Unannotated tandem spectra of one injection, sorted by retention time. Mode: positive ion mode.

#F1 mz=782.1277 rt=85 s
ProductMz,rel. int.
622.027,13
161.106,13
145.084,12
144.081,100

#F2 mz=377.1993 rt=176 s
ProductMz,rel. int.
360.173,5
301.131,12
244.092,7
243.087,100
216.075,12
200.086,9
198.068,11
186.122,5
172.084,5
152.057,4
135.084,4
130.064,7
128.073,4
120.082,5

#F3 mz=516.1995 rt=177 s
ProductMz,rel. int.
514.241,4
455.199,8
340.105,4
340.080,4
339.101,21
321.088,4
314.121,27
313.119,100
311.108,5
295.113,16
270.115,4
249.086,5
156.075,4
152.057,4
148.078,5

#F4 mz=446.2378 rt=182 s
ProductMz,rel. int.
446.240,35
376.164,6
367.078,5
311.126,6
300.061,6
290.160,5
289.090,6
284.189,5
275.097,4
269.003,5
267.066,6
256.096,4
237.149,5
177.056,6
161.067,5
160.076,7
145.052,16
128.108,9
126.056,4
123.119,21
120.080,5
119.087,5
113.063,5
110.074,5
103.096,11
102.092,100
99.042,5
84.078,11

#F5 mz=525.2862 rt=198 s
ProductMz,rel. int.
525.287,100
523.282,9
523.261,9
523.218,5
509.278,10
509.178,6
507.272,6
443.108,7
337.132,6
327.137,7
323.128,5
319.145,9
317.129,8
314.107,7
307.202,8
303.141,6
301.133,14
293.121,6
284.130,6
283.113,14
281.142,19
281.103,6
279.169,6
279.116,6
267.114,9
265.138,6
211.097,6
189.130,6
169.064,6
167.071,6
156.079,7
149.065,6
130.088,6
120.081,5
95.047,5
86.095,8

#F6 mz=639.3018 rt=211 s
ProductMz,rel. int.
622.302,6
621.291,21
620.279,9
619.281,16
593.293,9
481.209,5
480.215,11
479.203,12
478.195,26
454.227,12
453.220,22
452.217,100
385.136,8
340.145,6
339.134,27
338.127,14
337.117,22
333.146,6
315.134,14
314.160,8
313.154,21
313.125,9
312.142,18
311.139,56
309.166,5
307.164,8
297.125,8
289.158,10
287.138,14
182.082,7
174.056,8
166.088,28
164.072,29
148.077,7
142.088,10
140.070,16

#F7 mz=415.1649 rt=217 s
ProductMz,rel. int.
415.167,6
281.091,7
264.084,6
263.081,70
246.075,8
245.070,100
228.062,5
227.060,52
209.049,15
189.044,5

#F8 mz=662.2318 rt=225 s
ProductMz,rel. int.
313.107,11
296.101,20
295.097,100
267.102,21

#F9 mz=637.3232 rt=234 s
ProductMz,rel. int.
637.322,42
512.237,13
470.261,5
469.257,16
345.178,21
344.173,100
343.165,34
305.150,9
287.140,11

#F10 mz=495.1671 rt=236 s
ProductMz,rel. int.
493.294,17
493.237,7
492.296,12
459.252,6
459.145,6
442.136,11
441.137,8
431.143,6
425.137,7
424.128,33
423.123,100
414.147,8
413.140,25
405.113,8
396.137,6
395.127,21
387.101,9
385.053,6
381.112,12
371.127,8
367.137,9
333.058,6
323.118,6
315.053,6
313.129,8
283.112,6
277.101,11
251.134,7
238.111,7
223.067,6
149.059,11
137.059,8
136.074,8
123.082,6
123.043,15
111.048,6

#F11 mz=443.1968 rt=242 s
ProductMz,rel. int.
443.196,13
441.246,4
440.282,4
372.237,7
302.194,6
278.094,4
277.097,100
260.091,7
259.086,78
241.075,48
223.065,15
188.128,5
185.048,5
167.041,4
160.099,21
145.028,5
142.086,7
136.062,4
101.057,5

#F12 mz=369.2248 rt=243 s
ProductMz,rel. int.
369.225,65
367.209,100
340.224,5
277.098,5
259.085,9

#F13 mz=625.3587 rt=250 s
ProductMz,rel. int.
623.032,26
622.028,100
593.332,8
558.016,4
540.006,12
469.254,5
468.248,12
344.174,5

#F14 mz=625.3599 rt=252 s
ProductMz,rel. int.
623.033,23
622.029,100
558.015,4
540.006,12
477.993,4

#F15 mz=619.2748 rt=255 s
ProductMz,rel. int.
558.018,30
541.009,8
540.006,100
477.990,30
475.995,24
457.988,5
455.989,19
450.202,5
415.975,12
413.977,17
393.972,24
353.953,4
351.961,6
349.966,6
331.954,14
311.947,4
306.153,7
305.149,25
291.941,4
290.928,4
289.945,5
271.142,5
148.076,6
124.076,5

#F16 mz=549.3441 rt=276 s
ProductMz,rel. int.
549.343,33
426.273,5
425.267,21
424.259,11
301.189,22
300.183,100
299.176,45

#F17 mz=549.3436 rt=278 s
ProductMz,rel. int.
549.342,29
426.274,8
425.265,17
424.259,13
301.188,24
300.184,100
299.177,45

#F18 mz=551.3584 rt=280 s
ProductMz,rel. int.
551.356,53
549.342,42
549.270,5
548.377,5
548.330,6
427.281,21
426.278,82
425.266,32
424.261,13
349.164,5
302.193,11
301.192,79
300.183,100
299.176,56
269.106,4
241.193,4
209.117,5
151.074,5
126.093,4

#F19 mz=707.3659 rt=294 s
ProductMz,rel. int.
707.365,100
705.363,4
689.362,6
583.285,17
582.281,35
582.214,4
580.268,7
565.288,4
564.274,9
522.260,7
459.223,3
458.198,8
457.193,18
440.191,4
439.258,3
439.188,14
433.237,3
415.189,5
411.188,3
397.171,9
387.234,3
381.182,3
380.164,3
379.165,4
325.159,3
291.110,4
290.100,3
271.124,5
265.142,3
253.101,5
237.109,3
195.100,4
150.092,5
123.041,3

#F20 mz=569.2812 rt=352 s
ProductMz,rel. int.
569.277,100
567.261,10
549.291,4
541.273,3
535.296,3
523.249,3
511.263,3
409.246,3
363.183,3
353.133,3
327.137,4
323.152,4
313.151,4
311.150,4
295.156,4
295.119,4
291.109,4
283.120,7
277.140,4
267.121,3
254.029,3
253.140,6
251.092,4
237.107,7
223.095,5
209.082,4
197.079,8
195.100,3
179.076,3
177.086,4
123.043,8
119.084,4

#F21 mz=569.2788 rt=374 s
ProductMz,rel. int.
569.279,100
567.385,4
567.261,13
541.285,6
541.242,4
523.239,4
499.285,4
497.290,5
494.231,4
369.169,4
337.163,5
323.148,4
319.118,4
311.148,5
295.143,4
279.126,6
277.103,5
261.116,4
253.133,4
215.069,4
197.079,4
195.102,4
181.084,5
179.066,7
123.042,12

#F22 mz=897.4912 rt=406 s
ProductMz,rel. int.
897.498,100
371.169,5
255.131,5

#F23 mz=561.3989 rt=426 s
ProductMz,rel. int.
561.399,100
559.394,2
357.235,3
343.216,2
339.217,2
315.157,3
255.124,2
237.115,3
209.080,3
197.079,3
195.106,2
193.084,3
181.084,6
165.091,2
123.043,5

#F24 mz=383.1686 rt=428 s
ProductMz,rel. int.
381.194,58
373.227,38
340.226,31
339.226,69
275.233,34
255.123,71
237.111,55
235.130,35
217.105,42
215.178,66
209.078,53
195.097,53
185.135,29
181.084,100
179.067,53
177.166,42
175.147,49
173.134,49
164.081,34
161.135,79
159.120,31
149.131,60
147.115,63
137.057,56
135.117,49
125.057,35
123.115,47
123.042,87
121.099,39
121.063,65
109.100,30
107.087,59
105.071,38
93.072,30
81.070,43
79.055,31

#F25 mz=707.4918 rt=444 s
ProductMz,rel. int.
707.493,100
705.366,3
335.189,2
295.145,2
223.091,2
193.091,2
137.057,2
123.046,2
113.060,3

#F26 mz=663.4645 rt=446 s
ProductMz,rel. int.
663.465,100
661.379,2
463.297,1
344.205,2
335.191,1
262.928,2
255.121,2
219.101,2
137.058,2
123.041,3

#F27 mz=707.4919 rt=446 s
ProductMz,rel. int.
707.496,100
704.497,5
465.337,4
369.186,5
307.153,4
265.101,3
255.121,5
223.099,3
197.078,7
149.058,4
137.058,4
123.043,3
97.066,4

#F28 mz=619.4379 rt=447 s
ProductMz,rel. int.
619.439,88
558.015,27
541.012,11
540.005,100
477.991,33
475.994,20
457.986,5
455.987,12
415.973,14
413.976,13
395.965,5
393.972,18
351.963,8
331.955,15
329.962,5
289.943,10
125.990,4

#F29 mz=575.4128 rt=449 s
ProductMz,rel. int.
575.414,100
277.143,3
251.131,3
237.112,3
211.094,4
193.084,2
187.145,3
181.085,4
143.051,3
137.055,4
123.041,6

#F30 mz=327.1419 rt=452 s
ProductMz,rel. int.
237.108,19
193.084,9
186.222,100
139.076,8
123.041,9
121.102,9
111.048,11

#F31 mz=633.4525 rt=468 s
ProductMz,rel. int.
633.455,100
631.451,7
631.410,5
631.261,3
370.195,3
369.183,4
329.158,3
327.138,4
309.168,3
295.151,4
279.159,4
251.128,4
239.124,6
238.117,3
237.107,8
223.095,3
183.063,5
181.079,3
179.100,4
139.078,3

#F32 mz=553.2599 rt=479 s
ProductMz,rel. int.
553.257,100
551.321,8
551.263,18
550.233,5
536.268,5
493.218,4
419.186,7
381.182,4
349.162,4
311.177,4
311.143,6
309.165,4
295.151,8
293.132,6
289.140,5
269.141,4
263.135,4
253.105,5
251.127,7
237.109,14
235.128,8
209.078,8
197.080,7
195.099,16
191.070,7
181.082,8
179.070,4
166.054,5
165.054,5
163.073,6
123.080,5
123.041,13
121.061,7

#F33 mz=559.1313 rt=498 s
ProductMz,rel. int.
559.131,100
557.383,2
557.284,2
520.314,3
368.176,3
357.070,4
353.196,4
339.179,2
312.148,2
311.152,4
301.065,3
296.161,3
295.151,2
283.116,4
283.047,2
269.148,3
255.119,3
253.140,4
253.107,2
237.111,5
235.132,4
227.038,2
211.093,3
209.077,4
197.077,2
195.102,3
183.099,2
183.070,2
181.084,6
179.107,4
163.072,3
137.056,6
123.081,2
123.043,7
111.078,2

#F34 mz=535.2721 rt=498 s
ProductMz,rel. int.
535.271,100
510.297,3
509.292,10
508.243,3
507.278,7
507.235,2
464.295,1
463.266,2
449.228,4
448.222,2
447.222,3
437.265,4
436.252,2
435.257,3
421.212,2
373.091,2
371.103,4
357.074,2
355.070,11
325.168,2
299.063,9
287.007,2
286.014,2
285.012,5
282.276,2
277.139,2
237.113,2
225.044,5
223.066,4
197.078,2
193.084,1
163.071,1
124.047,2
123.041,4
121.061,2
73.049,2

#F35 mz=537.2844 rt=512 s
ProductMz,rel. int.
537.286,100
535.359,7
535.269,37
509.292,7
507.278,4
463.254,4
449.233,6
435.221,7
353.165,6
319.222,4
307.156,5
305.139,4
295.152,5
295.117,4
293.176,4
291.128,4
277.142,5
267.121,5
255.112,4
251.124,4
249.110,4
237.111,10
235.128,5
223.094,8
211.096,6
209.082,8
195.102,9
179.065,5
177.090,5
153.090,5
139.074,4
137.062,5
123.042,7
121.063,5
95.088,4

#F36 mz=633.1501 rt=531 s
ProductMz,rel. int.
633.150,100
631.466,4
631.332,8
427.233,3
385.185,2
357.148,3
356.071,2
355.072,3
349.167,2
330.180,3
329.248,3
329.163,9
327.177,3
325.161,4
323.138,3
311.144,3
307.154,3
301.063,3
299.067,3
295.151,3
255.122,3
253.138,3
253.084,2
238.111,2
237.111,5
213.126,2
209.079,3
197.079,4
195.097,5
193.085,3
179.071,2
164.078,2
139.076,3
137.059,4
123.041,11
115.077,2

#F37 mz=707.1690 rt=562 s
ProductMz,rel. int.
707.170,100
515.274,2
385.175,3
381.187,2
369.190,4
367.174,3
367.137,2
357.067,2
356.073,4
355.074,2
353.190,2
349.163,2
343.178,2
335.183,2
325.155,2
311.145,3
309.166,2
295.148,2
293.135,2
281.139,2
271.115,2
255.120,3
239.128,2
239.094,3
237.112,8
221.073,2
209.083,3
207.101,2
197.079,4
195.100,2
181.083,3
179.102,2
179.070,3
165.053,2
137.057,5
123.042,7

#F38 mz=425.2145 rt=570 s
ProductMz,rel. int.
425.210,30
423.232,24
423.204,17
422.222,14
367.221,10
367.177,11
365.194,18
365.150,10
351.179,13
335.187,8
311.144,9
307.157,14
295.150,50
293.132,13
277.141,12
255.120,10
253.143,10
251.127,19
238.113,12
237.110,100
235.130,35
223.094,19
221.116,14
209.079,15
195.099,38
193.081,23
184.889,18
183.065,16
181.083,34
179.104,23
179.068,55
165.051,15
151.073,14
123.080,9
123.042,60
121.063,8

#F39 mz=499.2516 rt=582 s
ProductMz,rel. int.
497.270,29
497.236,18
369.185,18
353.192,18
325.165,21
311.146,18
309.169,45
296.150,15
295.152,33
293.169,13
283.120,13
267.122,15
255.119,21
253.141,24
253.107,22
251.125,32
239.127,14
237.110,77
235.129,18
223.094,41
209.079,21
197.078,41
195.099,47
193.085,34
183.062,19
181.084,74
179.105,22
179.069,41
177.086,18
165.052,16
163.071,26
158.964,19
139.073,15
137.057,50
123.042,100
121.064,38

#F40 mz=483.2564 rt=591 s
ProductMz,rel. int.
483.261,27
481.259,24
423.205,11
353.195,28
351.178,17
311.151,14
309.165,12
295.155,72
293.134,14
279.156,12
279.123,11
277.140,12
255.122,23
253.142,17
253.101,11
251.128,18
251.092,12
239.090,10
238.114,12
237.110,100
235.131,24
235.091,10
223.094,27
211.093,12
209.116,15
209.078,29
197.080,24
195.100,37
193.083,32
184.889,14
181.083,68
179.069,32
177.089,20
163.072,14
137.055,10
123.042,71

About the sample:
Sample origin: Rhinoceros unicornis
Instrument: maXis
Study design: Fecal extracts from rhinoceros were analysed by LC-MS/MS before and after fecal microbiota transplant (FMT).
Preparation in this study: Fecal samples extracted with standard methanol extraction; Bruker maXis Impact QTOF, C18 reversed-phase UHPLC, positive polarity LC-MS/MS.
Method: maXis C18 UHPLC positive
Material: feces
Extract: methanol
Study: SD Zoo - Rhino FMT - Maxis
